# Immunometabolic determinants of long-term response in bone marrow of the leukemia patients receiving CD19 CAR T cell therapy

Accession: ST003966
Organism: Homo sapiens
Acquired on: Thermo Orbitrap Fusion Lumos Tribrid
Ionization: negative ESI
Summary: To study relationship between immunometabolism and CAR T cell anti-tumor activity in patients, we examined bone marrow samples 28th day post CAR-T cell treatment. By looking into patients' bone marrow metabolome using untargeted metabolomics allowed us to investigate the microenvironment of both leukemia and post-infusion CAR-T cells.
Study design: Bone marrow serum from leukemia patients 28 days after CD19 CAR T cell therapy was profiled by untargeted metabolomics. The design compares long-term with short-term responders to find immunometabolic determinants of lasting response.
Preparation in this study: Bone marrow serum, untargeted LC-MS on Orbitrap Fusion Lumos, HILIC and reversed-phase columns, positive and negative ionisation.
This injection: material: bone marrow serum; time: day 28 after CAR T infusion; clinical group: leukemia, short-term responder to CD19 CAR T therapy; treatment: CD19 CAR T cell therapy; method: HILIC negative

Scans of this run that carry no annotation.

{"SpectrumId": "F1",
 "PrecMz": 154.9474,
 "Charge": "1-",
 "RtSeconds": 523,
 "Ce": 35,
 "peakList": [[59.0134, 1.000], [154.9468, 0.023]]}

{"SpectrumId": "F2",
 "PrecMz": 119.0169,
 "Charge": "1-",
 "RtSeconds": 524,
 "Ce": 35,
 "peakList": [[59.0134, 1.000]]}

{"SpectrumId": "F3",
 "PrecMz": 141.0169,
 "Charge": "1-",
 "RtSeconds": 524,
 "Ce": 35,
 "peakList": [[59.0134, 1.000]]}

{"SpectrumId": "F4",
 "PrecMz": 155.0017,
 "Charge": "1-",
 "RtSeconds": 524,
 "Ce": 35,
 "peakList": [[59.0134, 1.000]]}

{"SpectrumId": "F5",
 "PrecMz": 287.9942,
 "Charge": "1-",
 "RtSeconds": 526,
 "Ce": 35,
 "peakList": [[59.0134, 1.000], [68.9954, 0.042], [143.9514, 0.043], [233.9234, 0.026]]}

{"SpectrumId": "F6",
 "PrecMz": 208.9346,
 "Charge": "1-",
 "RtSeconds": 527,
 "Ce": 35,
 "peakList": [[44.9979, 0.027], [49.0673, 0.028], [59.0135, 0.074], [68.9953, 1.000], [112.9850, 0.259], [113.0392, 0.028], [117.1054, 0.029], [154.9467, 0.035]]}

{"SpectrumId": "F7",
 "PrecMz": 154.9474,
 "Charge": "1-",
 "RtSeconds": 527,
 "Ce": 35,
 "peakList": [[59.0134, 1.000], [154.9467, 0.028]]}

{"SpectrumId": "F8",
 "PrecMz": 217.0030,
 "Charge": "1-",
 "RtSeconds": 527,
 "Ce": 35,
 "peakList": [[59.0134, 1.000], [174.9919, 0.055]]}

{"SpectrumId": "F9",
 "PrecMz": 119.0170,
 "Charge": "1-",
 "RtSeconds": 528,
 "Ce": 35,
 "peakList": [[59.0134, 1.000]]}

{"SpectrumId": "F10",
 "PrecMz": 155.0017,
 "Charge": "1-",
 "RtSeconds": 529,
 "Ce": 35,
 "peakList": [[59.0134, 1.000]]}

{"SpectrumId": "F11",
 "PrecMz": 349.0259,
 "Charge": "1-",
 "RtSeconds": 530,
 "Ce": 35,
 "peakList": [[54.9791, 0.063], [57.0342, 0.291], [97.0266, 0.505], [101.9374, 0.059], [141.0162, 0.106], [243.0219, 0.281], [245.0011, 0.623], [269.0009, 1.000], [280.1030, 0.056]]}

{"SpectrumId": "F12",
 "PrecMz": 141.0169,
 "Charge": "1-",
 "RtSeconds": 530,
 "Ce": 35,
 "peakList": [[59.0134, 1.000]]}

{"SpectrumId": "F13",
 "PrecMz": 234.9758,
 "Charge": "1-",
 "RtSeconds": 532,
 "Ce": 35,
 "peakList": [[59.0134, 1.000], [87.9824, 0.027], [156.9433, 0.024]]}

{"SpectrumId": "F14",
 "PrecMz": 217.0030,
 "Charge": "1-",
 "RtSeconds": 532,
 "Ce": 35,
 "peakList": [[59.0134, 1.000], [61.9879, 0.028], [174.9918, 0.056]]}

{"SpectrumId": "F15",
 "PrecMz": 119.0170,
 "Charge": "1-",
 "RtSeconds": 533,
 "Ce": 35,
 "peakList": [[59.0134, 1.000]]}

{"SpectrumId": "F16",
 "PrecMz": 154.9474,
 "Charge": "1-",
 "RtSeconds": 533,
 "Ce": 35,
 "peakList": [[59.0134, 1.000], [93.0453, 0.036], [94.0487, 0.021], [154.9467, 0.021]]}

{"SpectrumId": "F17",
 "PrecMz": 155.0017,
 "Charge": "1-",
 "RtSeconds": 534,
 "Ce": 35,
 "peakList": [[59.0134, 1.000], [94.0487, 0.021]]}

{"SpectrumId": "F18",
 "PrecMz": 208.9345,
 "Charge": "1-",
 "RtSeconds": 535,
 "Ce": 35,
 "peakList": [[59.0135, 0.062], [68.9953, 1.000], [112.9850, 0.330], [117.0272, 0.026]]}

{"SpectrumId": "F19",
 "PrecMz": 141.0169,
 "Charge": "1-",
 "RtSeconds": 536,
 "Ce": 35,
 "peakList": [[59.0134, 1.000]]}

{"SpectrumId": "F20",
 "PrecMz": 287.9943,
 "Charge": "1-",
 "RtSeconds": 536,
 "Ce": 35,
 "peakList": [[59.0134, 1.000], [78.9586, 0.156], [96.9596, 0.069], [96.9690, 0.032], [143.9513, 0.023], [168.0271, 0.026]]}

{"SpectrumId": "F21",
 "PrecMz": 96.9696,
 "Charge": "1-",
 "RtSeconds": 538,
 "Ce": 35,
 "peakList": [[78.9586, 1.000], [96.9691, 0.053]]}

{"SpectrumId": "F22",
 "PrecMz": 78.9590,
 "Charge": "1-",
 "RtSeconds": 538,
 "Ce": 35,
 "peakList": [[62.9637, 0.053], [78.9586, 1.000]]}

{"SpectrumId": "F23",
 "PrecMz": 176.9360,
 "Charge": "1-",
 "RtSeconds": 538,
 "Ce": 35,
 "peakList": [[78.9586, 1.000], [158.9247, 0.024]]}

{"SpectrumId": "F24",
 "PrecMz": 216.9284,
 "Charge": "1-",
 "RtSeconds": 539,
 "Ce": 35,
 "peakList": [[59.0134, 0.083], [78.9586, 1.000], [96.9691, 0.822]]}

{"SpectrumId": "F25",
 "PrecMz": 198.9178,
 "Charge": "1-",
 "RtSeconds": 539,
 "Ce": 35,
 "peakList": [[78.9586, 1.000], [96.9691, 0.065]]}

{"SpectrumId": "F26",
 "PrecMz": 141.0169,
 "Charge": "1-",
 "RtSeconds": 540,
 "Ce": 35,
 "peakList": [[59.0134, 1.000]]}

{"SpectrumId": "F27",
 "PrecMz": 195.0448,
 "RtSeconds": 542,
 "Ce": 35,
 "peakList": [[111.0084, 0.016], [112.0146, 0.238], [113.0209, 0.604], [114.0271, 0.423], [129.0188, 0.018], [131.0314, 0.019], [132.0377, 0.055], [133.0439, 0.022], [158.9249, 0.093], [176.0276, 0.019], [176.9354, 0.461], [177.0337, 0.018], [195.0443, 1.000]]}

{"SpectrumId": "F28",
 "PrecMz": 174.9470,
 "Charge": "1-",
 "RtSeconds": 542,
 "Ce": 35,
 "peakList": [[68.9953, 0.229], [78.9586, 1.000], [112.9850, 0.043]]}

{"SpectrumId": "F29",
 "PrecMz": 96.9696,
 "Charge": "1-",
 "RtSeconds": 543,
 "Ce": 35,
 "peakList": [[78.9586, 1.000], [96.9691, 0.060]]}

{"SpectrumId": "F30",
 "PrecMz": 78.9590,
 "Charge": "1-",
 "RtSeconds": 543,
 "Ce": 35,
 "peakList": [[41.9515, 0.007], [53.0615, 0.008], [60.0168, 0.023], [62.9637, 0.055], [71.9029, 0.009], [72.0952, 0.007], [78.9586, 1.000]]}

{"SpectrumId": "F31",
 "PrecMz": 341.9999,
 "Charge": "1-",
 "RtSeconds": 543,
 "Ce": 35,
 "peakList": [[112.9851, 0.290], [139.9637, 0.282], [140.9716, 0.365], [154.9872, 0.593], [182.9456, 0.459], [198.9769, 0.792], [201.9640, 0.478], [210.0292, 1.000], [224.9799, 0.466], [225.9878, 0.357], [243.9982, 0.465], [254.0190, 0.567], [298.0089, 0.457], [341.9984, 0.327]]}

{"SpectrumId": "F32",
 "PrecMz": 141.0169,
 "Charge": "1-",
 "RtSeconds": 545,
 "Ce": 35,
 "peakList": [[59.0134, 1.000]]}

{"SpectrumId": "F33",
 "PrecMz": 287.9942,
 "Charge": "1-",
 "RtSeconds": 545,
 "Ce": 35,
 "peakList": [[59.0134, 1.000], [143.9514, 0.027]]}

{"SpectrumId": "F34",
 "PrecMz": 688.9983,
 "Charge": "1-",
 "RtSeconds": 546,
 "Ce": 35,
 "peakList": [[184.9410, 0.061], [200.9723, 0.047], [212.0246, 0.163], [226.9754, 0.023], [227.9832, 0.076], [245.9937, 0.075], [256.0143, 0.234], [274.0248, 0.030], [300.0042, 0.354], [343.9938, 1.000]]}

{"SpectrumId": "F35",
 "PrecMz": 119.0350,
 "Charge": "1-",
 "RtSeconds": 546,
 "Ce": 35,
 "peakList": [[59.0134, 1.000]]}

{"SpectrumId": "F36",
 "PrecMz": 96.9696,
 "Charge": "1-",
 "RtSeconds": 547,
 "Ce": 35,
 "peakList": [[78.9586, 1.000], [96.9691, 0.052]]}

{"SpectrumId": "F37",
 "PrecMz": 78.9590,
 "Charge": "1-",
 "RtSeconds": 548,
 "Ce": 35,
 "peakList": [[45.7173, 0.022], [51.8677, 0.023], [53.6640, 0.025], [54.1651, 0.023], [55.3346, 0.023], [59.1426, 0.020], [60.0169, 0.026], [62.9638, 0.050], [67.2467, 0.020], [78.9586, 1.000]]}

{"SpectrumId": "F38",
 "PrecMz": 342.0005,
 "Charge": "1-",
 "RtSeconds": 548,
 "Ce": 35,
 "peakList": [[105.9458, 0.282], [110.9611, 0.287], [139.9637, 0.490], [140.9715, 0.480], [154.9871, 0.672], [182.9455, 0.506], [198.9768, 0.809], [201.9639, 0.575], [210.0291, 1.000], [224.9798, 0.436], [243.9980, 0.378], [254.0188, 0.670], [298.0086, 0.509], [341.9985, 0.392]]}

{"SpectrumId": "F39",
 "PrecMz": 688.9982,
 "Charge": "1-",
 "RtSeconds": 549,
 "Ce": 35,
 "peakList": [[184.9410, 0.094], [200.9722, 0.062], [212.0245, 0.200], [213.0274, 0.083], [227.9830, 0.089], [245.9936, 0.104], [246.9961, 0.034], [256.0143, 0.264], [257.0170, 0.125], [274.0248, 0.034], [300.0043, 0.375], [301.0068, 0.232], [343.9937, 1.000], [344.9963, 0.693]]}

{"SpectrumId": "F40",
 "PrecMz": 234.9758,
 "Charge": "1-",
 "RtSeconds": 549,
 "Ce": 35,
 "peakList": [[59.0134, 1.000], [76.0056, 0.022], [105.0967, 0.021], [225.2051, 0.021]]}

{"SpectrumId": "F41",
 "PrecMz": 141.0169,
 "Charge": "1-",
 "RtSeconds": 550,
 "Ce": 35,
 "peakList": [[59.0134, 1.000]]}

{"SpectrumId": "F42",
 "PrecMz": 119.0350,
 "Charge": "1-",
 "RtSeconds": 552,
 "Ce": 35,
 "peakList": [[59.0134, 1.000]]}

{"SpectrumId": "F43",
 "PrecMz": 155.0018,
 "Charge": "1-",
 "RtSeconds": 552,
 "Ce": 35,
 "peakList": [[59.0134, 1.000]]}

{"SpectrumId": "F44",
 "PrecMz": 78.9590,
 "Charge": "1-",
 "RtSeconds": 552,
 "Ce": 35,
 "peakList": [[44.6111, 0.032], [50.7282, 0.066], [59.4581, 0.039], [60.0169, 0.050], [60.1559, 0.032], [60.2809, 0.029], [62.6697, 0.034], [62.9638, 0.071], [65.1556, 0.031], [67.6109, 0.042], [73.8344, 0.038], [76.4878, 0.038], [78.9586, 1.000]]}

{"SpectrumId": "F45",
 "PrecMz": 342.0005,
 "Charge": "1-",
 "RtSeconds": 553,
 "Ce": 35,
 "peakList": [[139.9636, 0.451], [140.9715, 0.430], [154.9871, 0.521], [181.9979, 0.365], [182.9456, 0.586], [198.9769, 0.850], [201.9638, 0.617], [210.0290, 1.000], [224.9799, 0.444], [225.9877, 0.331], [243.9985, 0.408], [254.0190, 0.683], [298.0087, 0.572], [341.9982, 0.334]]}

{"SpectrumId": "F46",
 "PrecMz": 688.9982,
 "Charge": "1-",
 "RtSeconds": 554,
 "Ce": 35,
 "peakList": [[183.9934, 0.021], [184.9410, 0.064], [200.9723, 0.050], [212.0245, 0.178], [226.9754, 0.024], [227.9831, 0.083], [245.9936, 0.086], [256.0143, 0.234], [274.0248, 0.028], [300.0042, 0.345], [343.9937, 1.000]]}

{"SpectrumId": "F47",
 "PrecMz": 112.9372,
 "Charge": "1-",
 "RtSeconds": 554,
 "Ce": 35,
 "peakList": [[48.9749, 0.032], [68.9953, 1.000], [79.9569, 0.134], [112.9367, 0.114]]}

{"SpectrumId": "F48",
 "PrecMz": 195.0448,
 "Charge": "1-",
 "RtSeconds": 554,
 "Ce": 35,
 "peakList": [[61.0593, 0.215], [62.0627, 0.241], [88.0146, 0.288], [88.0480, 0.289], [89.0182, 0.244], [89.0209, 0.412], [89.0512, 0.477], [89.0543, 0.263], [90.0241, 0.625], [90.0271, 0.219], [90.0575, 0.200], [113.0177, 0.235], [114.0242, 1.000], [115.0303, 0.574]]}

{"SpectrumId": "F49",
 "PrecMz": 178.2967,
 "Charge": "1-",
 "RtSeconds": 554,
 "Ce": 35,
 "peakList": [[59.0134, 1.000], [67.9189, 0.025], [68.9954, 0.032], [78.9586, 0.088], [84.9904, 0.025], [96.9691, 0.037], [149.8829, 0.028]]}

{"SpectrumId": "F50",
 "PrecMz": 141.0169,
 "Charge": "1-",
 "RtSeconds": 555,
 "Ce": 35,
 "peakList": [[59.0134, 1.000]]}

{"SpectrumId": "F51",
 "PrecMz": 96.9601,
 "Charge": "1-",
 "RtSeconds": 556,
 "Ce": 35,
 "peakList": [[78.9586, 1.000], [79.9569, 0.482], [96.9596, 0.822]]}

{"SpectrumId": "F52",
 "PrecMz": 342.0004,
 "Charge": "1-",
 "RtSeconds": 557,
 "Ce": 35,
 "peakList": [[105.9458, 0.234], [139.9637, 0.369], [140.9716, 0.481], [154.9873, 0.589], [181.9981, 0.304], [182.9457, 0.354], [198.9769, 0.629], [201.9639, 0.466], [210.0292, 1.000], [224.9803, 0.427], [243.9982, 0.412], [254.0191, 0.613], [298.0088, 0.526], [341.9987, 0.279]]}

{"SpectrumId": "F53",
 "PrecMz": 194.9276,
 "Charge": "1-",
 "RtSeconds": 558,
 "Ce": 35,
 "peakList": [[42.0091, 0.032], [59.0467, 0.029], [60.0530, 0.105], [61.0593, 0.083], [87.0417, 0.071], [88.0146, 0.184], [88.0479, 0.212], [89.0209, 0.379], [89.0541, 0.098], [90.0271, 0.066], [96.9596, 1.000], [112.0145, 0.149], [113.0208, 0.353], [114.0270, 0.246]]}

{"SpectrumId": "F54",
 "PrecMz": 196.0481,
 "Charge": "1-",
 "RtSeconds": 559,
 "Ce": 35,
 "peakList": [[60.0530, 0.162], [88.0146, 0.222], [88.0480, 0.200], [89.0180, 0.243], [89.0209, 0.410], [89.0512, 0.377], [90.0242, 0.523], [90.0575, 0.159], [96.9596, 1.000], [97.9590, 0.396], [98.9554, 0.387], [113.0178, 0.250], [114.0241, 0.686], [115.0304, 0.533]]}

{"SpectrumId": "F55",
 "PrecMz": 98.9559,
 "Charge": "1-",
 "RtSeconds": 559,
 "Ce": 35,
 "peakList": [[79.9569, 0.038], [81.9527, 0.575], [81.9611, 0.073], [98.9554, 1.000]]}

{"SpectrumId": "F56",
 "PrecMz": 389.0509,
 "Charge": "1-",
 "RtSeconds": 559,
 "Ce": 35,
 "peakList": [[96.9596, 1.000]]}

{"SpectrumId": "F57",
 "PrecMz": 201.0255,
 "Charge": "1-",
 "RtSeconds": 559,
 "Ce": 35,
 "peakList": [[59.0134, 1.000]]}

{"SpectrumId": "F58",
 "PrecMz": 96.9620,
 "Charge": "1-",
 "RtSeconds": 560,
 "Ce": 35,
 "peakList": [[78.9587, 0.133], [79.9569, 0.583], [96.9596, 1.000]]}

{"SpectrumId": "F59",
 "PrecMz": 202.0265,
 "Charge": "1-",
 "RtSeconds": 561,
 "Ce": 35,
 "peakList": [[59.0134, 1.000], [60.0168, 0.116]]}

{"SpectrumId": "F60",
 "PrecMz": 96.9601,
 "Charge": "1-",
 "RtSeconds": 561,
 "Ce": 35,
 "peakList": [[78.9586, 1.000], [79.9569, 0.516], [96.9596, 0.804]]}

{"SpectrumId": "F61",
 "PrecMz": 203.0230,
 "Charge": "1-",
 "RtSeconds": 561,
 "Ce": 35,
 "peakList": [[59.0134, 1.000], [60.0168, 0.026], [61.0177, 0.023]]}

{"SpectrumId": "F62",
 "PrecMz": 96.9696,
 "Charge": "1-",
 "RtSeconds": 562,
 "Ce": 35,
 "peakList": [[78.9586, 1.000], [79.9569, 0.416]]}

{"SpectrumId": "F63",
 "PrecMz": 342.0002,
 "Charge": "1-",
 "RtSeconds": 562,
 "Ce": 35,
 "peakList": [[105.9458, 0.264], [139.9638, 0.403], [140.9716, 0.478], [154.9872, 0.420], [181.9979, 0.302], [182.9457, 0.526], [198.9769, 0.756], [201.9639, 0.400], [210.0291, 1.000], [224.9801, 0.357], [243.9981, 0.429], [254.0188, 0.707], [298.0090, 0.639], [341.9988, 0.268]]}

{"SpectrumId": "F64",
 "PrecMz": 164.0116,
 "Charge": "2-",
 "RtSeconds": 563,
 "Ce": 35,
 "peakList": [[59.0135, 0.023], [103.9199, 0.027], [132.9814, 0.033], [141.9817, 0.040], [149.6059, 0.020], [149.6177, 0.022], [149.6301, 0.020], [159.9923, 0.035], [160.9761, 0.044], [164.0109, 1.000], [168.9690, 0.023], [174.9916, 0.040], [186.9789, 0.039], [197.0001, 0.029]]}

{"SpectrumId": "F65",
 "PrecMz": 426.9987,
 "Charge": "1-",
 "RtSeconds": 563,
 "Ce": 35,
 "peakList": [[141.9816, 0.191], [185.9713, 0.264], [187.9870, 0.174], [202.0026, 0.124], [214.0024, 0.595], [225.0185, 0.168], [248.9597, 0.248], [283.0238, 0.167], [290.9703, 0.391], [301.0344, 0.302], [311.0188, 0.245], [317.9811, 0.310], [329.0294, 1.000], [426.9972, 0.294]]}

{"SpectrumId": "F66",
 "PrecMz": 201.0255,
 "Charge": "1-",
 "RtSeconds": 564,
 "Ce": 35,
 "peakList": [[59.0134, 1.000]]}

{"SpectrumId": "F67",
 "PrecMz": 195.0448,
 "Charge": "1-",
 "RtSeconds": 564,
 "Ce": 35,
 "peakList": [[60.0530, 0.226], [61.0565, 0.330], [88.0146, 0.422], [88.0480, 0.336], [89.0180, 0.247], [89.0209, 0.777], [89.0513, 0.434], [89.0542, 0.206], [90.0242, 0.487], [90.0272, 0.267], [113.0178, 0.412], [114.0241, 1.000], [115.0303, 0.489], [123.9553, 0.196]]}

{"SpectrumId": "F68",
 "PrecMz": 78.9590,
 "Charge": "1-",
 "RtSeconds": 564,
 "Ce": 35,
 "peakList": [[40.7258, 0.044], [49.4443, 0.049], [50.7277, 0.062], [61.0178, 0.050], [61.7688, 0.044], [70.8021, 0.041], [77.4424, 0.047], [78.9586, 1.000]]}

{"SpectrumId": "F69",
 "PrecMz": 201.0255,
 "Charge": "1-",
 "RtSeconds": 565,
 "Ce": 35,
 "peakList": [[59.0134, 1.000], [60.0168, 0.136]]}

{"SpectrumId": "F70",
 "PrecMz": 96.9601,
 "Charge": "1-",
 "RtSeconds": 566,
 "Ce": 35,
 "peakList": [[78.9586, 1.000], [79.9569, 0.141], [96.9596, 0.245]]}

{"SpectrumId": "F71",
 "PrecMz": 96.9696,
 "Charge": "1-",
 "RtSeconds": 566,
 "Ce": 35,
 "peakList": [[78.9586, 1.000], [79.9569, 0.112], [96.9691, 0.051]]}

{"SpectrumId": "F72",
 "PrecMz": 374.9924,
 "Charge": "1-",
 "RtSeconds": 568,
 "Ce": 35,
 "peakList": [[59.0134, 0.685], [78.9586, 0.130], [96.9596, 0.025], [129.0006, 0.024], [174.9918, 0.443], [200.8755, 0.046], [217.0021, 1.000], [255.9354, 0.023], [287.9074, 0.028]]}

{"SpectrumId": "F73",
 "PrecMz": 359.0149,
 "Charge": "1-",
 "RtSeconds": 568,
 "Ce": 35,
 "peakList": [[59.0134, 1.000], [64.9522, 0.021], [78.9586, 0.080], [96.9596, 0.061], [157.0349, 0.049], [173.9658, 0.040], [174.9917, 0.325], [184.8981, 0.037], [194.9370, 0.033], [201.0246, 0.314], [217.0020, 0.931], [239.9580, 0.034], [260.9976, 0.031], [271.9304, 0.025]]}

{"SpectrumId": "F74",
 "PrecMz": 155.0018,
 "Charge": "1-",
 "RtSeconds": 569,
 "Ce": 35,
 "peakList": [[59.0134, 1.000]]}

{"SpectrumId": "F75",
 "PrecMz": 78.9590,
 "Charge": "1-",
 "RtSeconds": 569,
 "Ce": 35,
 "peakList": [[41.8253, 0.051], [44.5886, 0.050], [50.7281, 0.076], [56.9175, 0.052], [59.3708, 0.045], [60.0169, 0.092], [62.4829, 0.045], [78.9586, 1.000]]}

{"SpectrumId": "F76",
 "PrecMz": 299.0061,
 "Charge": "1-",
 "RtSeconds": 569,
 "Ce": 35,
 "peakList": [[59.0134, 1.000], [68.9954, 0.029], [78.9588, 0.045], [112.9855, 0.026], [125.8438, 0.022], [129.0006, 0.063], [132.9814, 0.035], [152.0895, 0.023], [174.9918, 0.280], [217.0021, 0.365], [229.7553, 0.025]]}

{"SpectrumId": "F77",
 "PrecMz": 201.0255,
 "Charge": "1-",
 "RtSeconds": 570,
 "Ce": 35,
 "peakList": [[59.0134, 1.000]]}

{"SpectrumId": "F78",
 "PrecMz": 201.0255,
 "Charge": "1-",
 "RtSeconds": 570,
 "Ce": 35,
 "peakList": [[59.0134, 1.000], [60.0168, 0.129]]}

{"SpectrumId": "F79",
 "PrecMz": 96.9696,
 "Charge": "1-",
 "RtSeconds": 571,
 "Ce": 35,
 "peakList": [[78.9586, 1.000], [79.9569, 0.041], [96.9691, 0.060]]}

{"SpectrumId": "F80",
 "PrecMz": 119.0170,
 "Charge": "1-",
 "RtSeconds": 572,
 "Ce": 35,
 "peakList": [[59.0134, 1.000]]}

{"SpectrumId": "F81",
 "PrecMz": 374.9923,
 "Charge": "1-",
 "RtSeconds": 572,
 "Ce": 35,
 "peakList": [[59.0134, 0.634], [78.9586, 0.020], [129.0007, 0.028], [132.9812, 0.022], [174.9917, 0.422], [217.0021, 1.000]]}

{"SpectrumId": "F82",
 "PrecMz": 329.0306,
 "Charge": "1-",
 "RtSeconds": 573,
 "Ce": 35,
 "peakList": [[59.0135, 0.379], [93.8666, 0.156], [132.9814, 0.377], [141.9817, 0.207], [159.9922, 0.499], [174.0070, 0.191], [185.9714, 0.961], [187.9870, 0.420], [188.0235, 0.291], [202.0021, 0.262], [213.0052, 0.153], [214.0024, 1.000], [311.0198, 0.258], [329.0285, 0.236]]}

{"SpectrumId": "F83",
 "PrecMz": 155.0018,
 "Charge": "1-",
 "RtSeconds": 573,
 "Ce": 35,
 "peakList": [[59.0134, 1.000]]}

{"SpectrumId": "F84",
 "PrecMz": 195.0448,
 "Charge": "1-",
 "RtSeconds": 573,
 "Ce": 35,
 "peakList": [[59.0134, 0.435], [60.0529, 0.295], [61.0593, 0.259], [68.9953, 0.543], [78.9586, 0.415], [87.0416, 0.188], [88.0145, 0.438], [88.0478, 0.635], [89.0208, 1.000], [89.0541, 0.233], [90.0270, 0.158], [112.0144, 0.419], [113.0207, 0.978], [114.0270, 0.733]]}

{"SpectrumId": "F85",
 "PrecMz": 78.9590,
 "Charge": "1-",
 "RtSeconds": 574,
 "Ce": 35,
 "peakList": [[40.3650, 0.057], [40.7414, 0.055], [41.1705, 0.057], [43.9955, 0.058], [44.0305, 0.059], [45.8776, 0.067], [46.1215, 0.063], [50.2518, 0.058], [60.0169, 0.127], [62.9253, 0.055], [66.1773, 0.060], [74.6807, 0.060], [78.9586, 1.000]]}

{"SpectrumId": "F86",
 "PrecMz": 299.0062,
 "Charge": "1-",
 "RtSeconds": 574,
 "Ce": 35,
 "peakList": [[59.0134, 1.000], [78.9586, 0.042], [85.9128, 0.020], [129.0009, 0.060], [132.9816, 0.032], [163.0197, 0.023], [174.9918, 0.258], [190.9088, 0.023], [217.0021, 0.392]]}

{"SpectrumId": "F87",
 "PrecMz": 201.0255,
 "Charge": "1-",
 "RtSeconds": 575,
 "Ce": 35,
 "peakList": [[59.0134, 1.000]]}

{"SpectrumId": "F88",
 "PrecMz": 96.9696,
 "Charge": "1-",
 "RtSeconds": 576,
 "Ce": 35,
 "peakList": [[78.9586, 1.000], [79.9569, 0.026], [96.9691, 0.051]]}

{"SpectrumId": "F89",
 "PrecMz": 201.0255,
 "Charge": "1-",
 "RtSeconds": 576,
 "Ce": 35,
 "peakList": [[59.0134, 1.000], [60.0168, 0.123]]}

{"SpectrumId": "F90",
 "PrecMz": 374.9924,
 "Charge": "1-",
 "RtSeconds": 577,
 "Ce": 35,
 "peakList": [[59.0134, 0.625], [174.9917, 0.390], [217.0020, 1.000]]}

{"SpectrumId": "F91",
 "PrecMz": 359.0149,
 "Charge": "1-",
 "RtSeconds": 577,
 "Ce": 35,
 "peakList": [[59.0135, 1.000], [60.0168, 0.090], [107.9657, 0.021], [127.0458, 0.024], [174.9921, 0.271], [175.9959, 0.059], [190.9172, 0.023], [201.0249, 0.056], [202.0268, 0.170], [202.9868, 0.023], [217.0027, 0.714], [218.0060, 0.214], [231.0930, 0.022], [245.7943, 0.022]]}
